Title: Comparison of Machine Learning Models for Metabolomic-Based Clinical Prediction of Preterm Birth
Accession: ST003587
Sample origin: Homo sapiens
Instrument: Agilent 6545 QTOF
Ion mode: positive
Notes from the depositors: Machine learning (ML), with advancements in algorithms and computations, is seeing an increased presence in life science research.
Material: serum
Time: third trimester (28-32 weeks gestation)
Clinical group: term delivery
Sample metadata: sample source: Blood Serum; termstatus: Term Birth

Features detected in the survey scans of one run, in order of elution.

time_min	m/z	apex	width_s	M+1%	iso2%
5.64	99.080	1.1e3	4	-	-
5.64	172.027	8.9e2	4	-	-
5.64	191.128	7.7e2	3	-	-
5.64	186.221	1.0e3	5	-	-
5.64	292.069	9.2e2	4	-	-
5.64	126.549	7.2e2	7	-	-
5.64	235.093	7.0e2	8	-	-
5.65	265.140	1.1e3	11	-	-
5.65	109.101	1.0e3	5	-	-
5.65	208.130	9.5e2	8	-	-
5.65	303.119	7.9e2	4	-	-
5.65	419.223	1.7e3	8	23	-
5.66	167.118	2.7e3	4	-	-
5.67	213.110	2.5e3	6	12	-
5.67	655.385	7.0e2	7	-	-
5.67	339.140	6.6e2	5	-	-
5.68	113.043	1.1e3	3	-	-
5.68	234.112	1.0e3	4	-	-
5.69	177.088	1.1e3	5	-	-
5.69	416.314	8.2e2	3	-	-
5.69	339.186	6.2e2	7	-	-
5.70	220.130	4.5e3	3	12	-
5.70	198.148	9.9e2	4	-	-
5.71	488.341	6.9e2	8	-	-
5.71	475.205	9.3e2	3	-	-
5.72	239.124	1.3e3	4	-	-
5.72	199.093	7.7e2	4	-	-
5.72	233.200	7.4e2	5	-	-
5.72	207.158	1.2e3	3	-	-
5.74	287.146	1.8e3	4	-	-
5.74	192.065	7.8e2	4	-	-
5.74	267.156	8.9e2	6	-	-
5.74	130.065	7.2e2	3	-	-
5.75	176.071	9.8e2	3	-	-
5.75	228.159	7.6e2	4	-	-
5.76	463.249	1.4e3	9	29	-
5.76	250.141	1.2e3	3	-	-
5.76	253.140	1.4e3	5	-	-
5.76	361.202	6.5e2	6	-	-
5.77	255.119	4.1e3	5	13	-
